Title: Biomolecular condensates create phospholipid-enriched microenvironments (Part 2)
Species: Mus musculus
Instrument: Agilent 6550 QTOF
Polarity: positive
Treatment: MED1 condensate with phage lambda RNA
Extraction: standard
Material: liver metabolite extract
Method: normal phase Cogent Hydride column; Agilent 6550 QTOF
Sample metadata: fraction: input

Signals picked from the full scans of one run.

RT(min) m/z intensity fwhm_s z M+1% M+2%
0.58 391.2 4.4e4 5 - - -
0.59 391.3 2.0e5 6 1 26 -
0.59 129.1 8.9e4 5 - - -
0.59 149.0 7.7e4 17 - - -
0.59 187.1 6.7e4 6 - - -
0.59 691.0 6.6e4 5 1 29 -
0.59 372.3 4.8e4 4 - - -
0.59 339.3 3.8e4 3 - - -
0.59 363.3 3.8e4 4 - - -
0.59 1007.1 3.7e4 4 - - -
0.61 293.1 7.7e6 41 1 11 2
0.61 317.1 1.2e6 8 1 12 2
0.61 346.0 5.1e5 9 1 13 -
0.61 419.1 2.8e5 15 1 24 5
0.61 650.1 2.6e5 5 1 23 -
0.61 609.1 2.2e5 7 1 24 6
0.61 89.1 2.1e5 4 - - -
0.61 662.1 1.4e5 6 1 28 -
0.61 679.1 1.3e5 5 1 26 -
0.61 235.1 1.1e5 20 1 11 -
0.61 638.1 1.1e5 17 1 24 -
0.61 451.1 7.6e4 14 1 26 -
0.61 331.1 7.0e4 3 - - -
0.61 433.1 6.9e4 16 1 29 -
0.61 978.1 6.6e4 5 1 42 -
0.61 297.2 6.6e4 6 - - -
0.61 342.0 6.5e4 11 1 20 -
0.61 299.2 6.3e4 3 - - -
0.61 271.2 5.9e4 6 - - -
0.61 110.1 5.7e4 15 - - -
0.61 954.1 5.3e4 14 1 37 -
0.61 285.2 5.1e4 6 - - -
0.61 925.2 5.0e4 12 1 42 -
0.61 229.1 4.5e4 16 - - -
0.61 355.0 4.5e4 14 - - -
0.61 437.1 4.3e4 14 1 23 -
0.61 327.2 3.9e4 5 1 37 -
0.61 344.0 3.7e4 10 - - -
0.63 292.1 1.8e5 41 - - -
0.63 160.1 8.0e4 41 - - -
0.63 283.2 6.1e4 5 - - -
0.63 257.2 5.0e4 5 - - -
0.63 382.0 4.4e4 16 - - -
0.65 131.1 5.5e4 7 - - -
0.65 327.3 4.5e4 3 1 32 -
0.66 307.1 3.1e6 24 1 12 2
0.66 269.2 1.0e5 42 - - -
0.66 269.2 8.0e4 12 - - -
0.68 299.3 7.7e4 8 1 20 -
0.69 201.1 4.6e5 17 1 16 -
0.69 186.1 3.9e4 18 - - -
0.71 200.1 5.4e4 21 - - -
0.71 237.1 5.0e4 43 1 22 -
0.73 313.2 5.8e4 12 - - -
0.73 199.2 3.5e4 42 - - -
0.74 313.3 9.0e4 29 - - -
0.74 355.3 5.0e4 17 1 20 -
0.76 255.2 8.3e4 16 1 18 -
0.76 213.2 6.9e4 42 - - -
0.76 131.1 6.1e4 9 - - -
0.76 338.3 4.2e4 41 - - -
0.76 355.3 3.7e4 16 1 27 -
0.78 89.1 2.2e5 17 1 5 -
0.78 255.2 9.7e4 42 1 16 -
0.78 299.2 8.1e4 15 - - -
0.78 341.3 6.0e4 14 - - -
0.78 257.2 5.7e4 14 - - -
0.79 299.2 5.5e4 12 - - -
0.81 61.0 6.0e4 17 - - -
0.83 369.3 4.0e4 20 - - -
0.84 341.3 4.4e4 18 - - -
0.86 264.1 8.4e4 41 - - -
0.86 491.3 7.4e4 8 - - -
0.88 335.0 4.6e4 10 - - -
0.88 346.3 4.0e4 11 1 25 -
0.89 660.3 4.6e4 10 1 34 -
0.91 297.2 8.1e4 26 - - -
0.91 646.3 5.2e4 9 1 31 -
0.91 492.3 3.9e4 6 - - -
0.93 380.3 6.2e4 8 - - -
0.93 460.3 5.8e4 8 1 24 -
0.93 330.3 5.5e4 33 - - -
0.93 336.3 4.7e4 9 - - -
0.93 452.4 4.5e4 8 1 46 -
0.93 360.3 3.9e4 13 - - -
0.94 424.4 9.4e4 6 1 22 -
0.94 327.3 5.6e4 31 - - -
0.94 655.3 4.5e4 26 - - -
0.94 239.2 3.9e4 42 - - -
0.94 425.4 3.8e4 10 - - -
0.96 468.4 1.2e5 6 1 28 -
0.96 257.2 6.2e4 20 - - -
0.96 475.3 6.0e4 9 1 37 -
0.96 492.3 5.7e4 6 1 30 -
0.96 496.4 5.2e4 7 1 35 -
0.97 504.3 2.2e6 6 1 29 5
0.97 60.0 1.4e5 43 - - -
0.97 532.4 1.3e5 6 1 40 -
0.97 512.4 1.0e5 5 1 30 -
0.97 313.3 9.1e4 20 - - -
0.97 565.3 6.6e4 6 1 39 -
0.97 540.4 4.5e4 6 - - -
0.97 343.3 4.5e4 28 - - -
0.99 487.3 4.3e5 6 1 30 5
0.99 545.4 1.3e5 6 1 42 11
0.99 299.2 8.4e4 18 - - -
0.99 556.4 7.5e4 4 - - -
0.99 432.2 5.5e4 41 - - -
0.99 355.3 5.3e4 13 - - -
0.99 584.5 3.7e4 5 - - -
1.01 327.3 6.9e4 38 - - -
1.01 600.5 4.2e4 4 - - -
1.02 374.3 4.1e4 29 1 33 -
1.06 638.1 3.8e4 12 1 26 -
1.09 257.2 6.7e4 21 - - -
1.09 346.3 4.6e4 16 - - -
1.11 388.3 3.6e4 24 1 29 -
1.12 496.3 8.9e4 8 1 31 13
1.12 271.2 7.8e4 42 1 29 -
1.12 229.1 4.9e4 41 - - -
1.12 300.3 4.4e4 27 - - -
1.12 272.2 3.7e4 39 - - -
1.14 415.2 1.1e5 41 1 24 -
1.14 372.3 4.1e4 40 - - -
1.14 369.3 3.6e4 43 - - -
1.14 356.3 3.6e4 43 - - -
1.16 313.3 1.0e5 5 - - -
1.16 297.3 8.5e4 12 1 30 -
1.16 297.2 8.4e4 16 1 30 -
1.16 369.3 4.3e4 17 1 35 -
1.16 316.2 3.9e4 22 - - -
1.17 343.3 5.2e4 15 - - -
1.17 223.2 3.7e4 40 - - -
1.19 241.2 1.0e5 42 1 16 -
1.19 241.2 9.0e4 41 1 19 -
1.19 271.2 7.7e4 39 1 19 -
1.19 213.1 6.4e4 41 1 19 -
1.19 59.1 5.9e4 29 - - -
1.19 330.3 5.4e4 9 1 23 17
1.19 314.3 4.9e4 41 - - -
1.19 328.3 4.5e4 38 - - -
1.19 374.3 4.2e4 9 - - -
1.19 358.3 4.2e4 41 - - -
1.19 344.3 4.1e4 41 1 26 -
1.19 286.2 4.1e4 28 - - -
1.19 243.2 4.0e4 39 1 21 -
1.19 209.2 3.9e4 41 - - -
1.19 353.3 3.8e4 42 - - -
1.19 287.2 3.6e4 41 1 28 29
1.21 255.2 1.0e5 25 1 21 -
1.21 285.2 1.0e5 39 1 20 -
1.21 299.3 9.8e4 10 1 18 -
1.21 227.2 8.5e4 42 1 19 -
1.21 327.3 8.3e4 13 - - -
1.21 227.2 8.1e4 41 1 20 -
1.21 283.3 8.0e4 37 1 27 -
1.21 285.2 8.0e4 42 1 25 -
1.21 283.2 8.0e4 43 1 27 -
1.21 353.2 7.6e4 42 1 25 -
1.21 341.3 7.2e4 24 1 22 -
1.21 257.2 7.0e4 17 1 21 -
1.21 391.3 6.8e4 35 - - -
1.21 355.3 6.3e4 12 1 20 -
1.21 315.3 6.3e4 41 1 24 -
1.21 243.2 6.0e4 39 - - -
1.21 257.2 5.9e4 8 1 25 -
1.21 301.2 5.7e4 41 - - -
1.21 311.3 5.4e4 42 - - -
1.21 246.2 4.9e4 41 - - -
1.21 199.1 4.6e4 41 - - -
1.21 339.3 4.6e4 43 1 25 -
1.21 287.2 4.6e4 41 1 22 22
1.21 276.2 4.6e4 41 1 21 -
1.21 360.3 4.5e4 15 1 29 -
1.21 370.3 4.5e4 42 - - -
1.21 325.3 4.4e4 40 1 32 -
1.21 181.1 4.3e4 25 - - -
1.21 260.2 4.2e4 39 - - -
1.21 357.3 4.0e4 43 1 35 -
1.21 332.2 4.0e4 23 1 27 -
1.21 345.1 3.6e4 13 - - -
1.22 251.0 2.0e5 10 - - -
1.22 331.1 1.6e5 16 1 6 9
1.22 315.1 1.5e5 12 1 10 -
1.22 269.2 1.3e5 35 1 22 -
1.22 313.3 1.1e5 5 1 18 26
1.22 311.3 6.6e4 42 - - -
1.22 329.1 6.5e4 13 1 24 -
1.22 131.1 5.9e4 26 - - -
1.22 325.3 5.6e4 43 1 25 -
1.22 329.3 5.4e4 41 1 29 -
1.22 371.3 5.1e4 15 1 27 22
1.22 195.1 5.0e4 42 - - -
1.22 123.1 4.6e4 41 - - -
1.22 369.3 4.4e4 5 1 31 -
1.22 342.3 4.1e4 39 - - -
1.22 316.3 4.0e4 7 - - -
1.22 383.4 3.8e4 20 1 27 -
1.22 211.1 3.7e4 42 - - -
1.24 464.3 1.2e5 8 1 28 8
1.24 500.3 3.9e4 7 1 35 -
1.24 482.3 3.8e4 8 1 33 -
1.26 914.4 4.6e4 5 1 58 -
1.27 869.4 3.0e6 7 1 57 17
1.27 927.4 1.6e5 8 1 62 18
1.27 792.6 1.3e5 6 1 59 -
1.27 853.4 8.8e4 5 1 59 -
1.27 901.3 5.1e4 7 - - -
1.29 801.6 1.2e5 9 1 51 16
1.29 1177.5 5.6e4 9 1 67 28
1.31 663.5 3.9e6 7 1 45 10
1.31 885.4 3.0e6 8 1 56 17
1.31 680.5 2.3e5 8 1 44 11
1.31 1345.1 1.6e5 5 1 58 -
1.31 1345.6 1.4e5 5 1 29 -
1.31 1344.6 8.4e4 5 - - -
1.31 902.9 5.8e4 6 - - -
1.31 1342.9 4.3e4 5 1 95 -
1.32 902.4 8.5e5 9 1 61 17
1.32 721.5 2.3e5 8 1 48 14
1.32 623.4 4.9e4 6 1 46 -
1.34 654.3 2.3e5 7 1 37 8
1.34 647.5 9.4e4 9 1 47 11
1.34 943.4 8.9e4 9 1 64 21
1.34 637.3 8.2e4 7 1 37 -
1.34 473.3 7.8e4 3 1 38 27
1.34 708.5 4.0e4 8 1 55 -
1.36 420.3 2.6e5 5 1 20 -
1.36 442.3 6.1e4 5 1 31 -
1.37 579.5 1.0e5 4 - - -
1.37 149.0 9.9e4 5 - - -
1.37 313.1 8.8e4 4 - - -
1.37 561.5 5.3e4 5 1 40 -
1.37 339.3 5.1e4 9 1 28 -
1.37 195.1 3.7e4 14 - - -
1.39 502.3 1.1e6 5 1 29 7
1.39 327.1 9.2e4 4 - - -
1.39 438.3 8.5e4 4 1 26 14
1.39 325.3 6.0e4 19 1 26 -
1.39 163.1 5.1e4 9 - - -
1.39 325.2 3.9e4 6 - - -
1.39 314.3 3.8e4 7 - - -
1.41 485.3 9.2e5 5 1 30 6
1.41 543.3 2.4e5 4 1 35 -
1.41 392.3 1.3e5 5 - - -
1.41 337.2 5.7e4 6 - - -
1.41 530.3 4.9e4 5 - - -
1.42 452.3 7.1e5 6 1 23 4
1.42 414.2 4.5e4 5 - - -
1.42 227.1 3.7e4 19 - - -
1.44 393.3 1.4e7 7 1 24 3
1.44 376.3 5.9e6 7 1 21 3
1.44 751.5 3.0e5 4 1 45 11
1.44 768.5 1.0e5 4 1 44 -
1.44 267.2 8.2e4 4 - - -
1.44 366.4 5.8e4 5 - - -
1.44 281.2 4.8e4 10 - - -
1.44 696.2 4.0e4 6 - - -
1.44 256.2 3.6e4 5 - - -
1.46 244.2 4.0e5 4 1 16 -
1.46 434.3 2.1e5 5 1 28 -
1.46 209.2 1.6e5 4 1 16 -
1.46 444.4 1.5e5 4 - - -
1.46 198.2 1.1e5 3 - - -
1.46 421.3 9.1e4 7 1 29 -
1.46 254.2 6.0e4 6 - - -
1.46 193.2 4.3e4 5 - - -
1.47 338.3 3.5e6 7 1 21 3
1.47 226.2 1.1e6 6 1 16 -
1.47 228.2 7.8e5 6 1 14 -
1.47 675.7 3.5e5 5 1 50 14
1.47 354.3 1.9e5 3 1 30 -
1.47 208.2 1.7e5 6 - - -
1.47 191.1 7.1e4 7 - - -
1.47 173.1 5.9e4 6 - - -
1.47 211.2 5.8e4 15 - - -
1.47 214.2 5.5e4 8 - - -
1.47 295.2 5.5e4 12 - - -
1.47 399.2 4.6e4 8 - - -
1.47 771.6 4.3e4 4 - - -
1.47 431.4 4.3e4 6 - - -
1.47 242.2 4.0e4 12 - - -
1.47 334.3 3.8e4 4 - - -
1.49 415.2 2.2e5 10 1 25 -
1.49 297.2 7.0e4 4 1 24 -
1.49 267.2 6.8e4 8 - - -
1.49 511.2 4.7e4 5 - - -
1.49 282.3 4.6e4 7 - - -
1.49 267.2 4.5e4 11 - - -
1.49 310.3 4.3e4 7 - - -
1.49 95.1 3.7e4 22 - - -
1.50 336.3 7.2e5 4 1 26 -
1.50 352.3 4.7e5 6 1 27 -
1.50 432.2 1.3e5 8 1 29 -
1.50 368.3 8.1e4 9 1 25 -
1.50 281.2 5.3e4 15 - - -
1.52 387.2 1.2e6 6 1 23 4
1.52 404.2 5.4e5 6 1 26 5
1.52 445.2 1.6e5 6 1 28 -
1.52 480.3 1.2e5 4 1 28 11
1.52 533.3 1.0e5 4 1 30 -
1.52 498.3 5.9e4 5 1 38 -
1.52 333.3 5.7e4 6 - - -
1.52 105.1 4.8e4 6 - - -
1.52 313.2 4.7e4 4 - - -
1.52 412.4 4.5e4 5 - - -
1.52 554.3 4.0e4 4 - - -
1.54 350.3 9.8e4 6 1 27 -
1.54 448.4 8.4e4 4 - - -
1.54 297.2 7.5e4 12 1 22 -
1.54 227.2 5.0e4 9 - - -
1.54 327.3 4.1e4 19 - - -
1.54 225.1 3.7e4 7 - - -
1.54 319.3 3.5e4 5 - - -
1.55 313.3 5.5e4 21 - - -
1.55 422.4 4.5e4 5 1 25 -
1.55 311.3 4.5e4 14 1 30 -
1.55 239.2 3.9e4 10 - - -
1.55 272.2 3.7e4 12 - - -
1.57 370.3 1.6e5 6 1 30 18
1.57 376.3 9.0e4 4 - - -
1.57 269.2 7.4e4 9 1 27 -
1.57 269.2 7.4e4 12 1 27 -
1.57 299.3 6.5e4 5 - - -
1.57 283.1 6.1e4 10 1 20 -
1.57 255.2 6.0e4 11 - - -
1.57 297.3 5.9e4 10 - - -
1.57 350.3 5.8e4 9 - - -
1.57 241.2 5.6e4 12 - - -
1.57 283.2 5.5e4 11 1 22 -
1.57 327.3 4.9e4 6 - - -
1.57 195.1 4.0e4 10 - - -
1.57 97.1 3.9e4 18 - - -
1.57 342.3 3.9e4 13 - - -
1.57 315.3 3.7e4 10 - - -
1.57 211.1 3.6e4 12 - - -
1.59 394.4 2.2e5 6 1 8 5
1.59 372.3 9.5e4 5 1 16 -
1.59 377.3 7.4e4 6 - - -
1.59 256.2 6.9e4 6 - - -
1.59 492.4 5.9e4 4 - - -
1.59 395.4 5.6e4 7 1 21 -
1.59 386.3 5.5e4 12 - - -
1.59 420.3 5.3e4 5 - - -
1.59 353.2 5.2e4 20 - - -
1.59 257.2 4.7e4 8 - - -
1.59 314.3 3.7e4 8 - - -
1.60 341.3 5.9e4 56 - - -
1.60 380.3 5.3e4 6 1 28 -
1.60 258.2 4.1e4 6 1 27 -
1.60 458.3 3.9e4 5 - - -
1.62 228.2 5.8e5 7 1 15 4
1.62 382.0 1.1e5 22 1 16 -
1.62 347.2 5.0e4 7 - - -
1.62 235.1 4.1e4 13 - - -
1.62 355.0 3.8e4 13 - - -
1.64 401.2 6.0e4 6 - - -
1.64 384.0 4.5e4 21 - - -
1.64 452.4 4.1e4 5 1 40 -
1.64 536.4 3.9e4 4 - - -
1.65 438.4 4.0e5 5 1 26 5
1.65 59.1 1.0e5 14 - - -
1.65 552.4 4.3e4 4 - - -
1.67 251.0 6.0e5 11 1 3 -
1.67 181.0 3.1e5 4 - - -
1.67 198.1 1.1e5 4 - - -
1.67 424.4 9.9e4 4 1 30 -
1.67 352.3 8.9e4 5 - - -
1.67 359.3 8.2e4 9 1 28 -
1.67 239.1 7.8e4 4 - - -
1.67 552.5 5.5e4 4 - - -
1.67 279.1 4.6e4 5 - - -
1.69 362.1 2.4e5 4 - - -
1.69 208.0 1.5e5 4 - - -
1.69 510.4 9.6e4 4 - - -
1.69 179.0 4.1e4 3 - - -
1.70 526.4 5.1e5 4 - - -
1.70 570.5 3.5e5 3 - - -
1.70 210.1 3.4e5 4 - - -
1.70 288.3 1.2e5 5 - - -
1.70 468.4 1.1e5 3 1 27 -
1.70 554.5 9.7e4 3 - - -
1.70 596.5 6.7e4 3 - - -
1.72 533.3 2.3e6 4 1 27 8
1.72 480.3 1.5e6 4 1 27 28
1.72 498.3 7.9e5 4 1 29 9
1.72 315.1 7.9e5 7 1 8 -
1.72 516.3 6.1e5 4 1 29 9
1.72 462.3 3.0e5 4 1 32 27
1.72 554.3 2.2e5 5 1 29 14
1.72 531.3 1.3e5 4 1 32 -
1.72 264.1 1.3e5 13 - - -
1.72 466.2 1.3e5 3 - - -
1.72 514.3 1.2e5 4 - - -
1.72 516.2 9.0e4 6 1 28 -
1.72 316.1 8.9e4 8 - - -
1.72 556.4 7.4e4 4 - - -
1.72 538.3 5.0e4 4 - - -
1.74 728.6 6.0e4 5 - - -
1.75 292.1 4.2e5 28 - - -
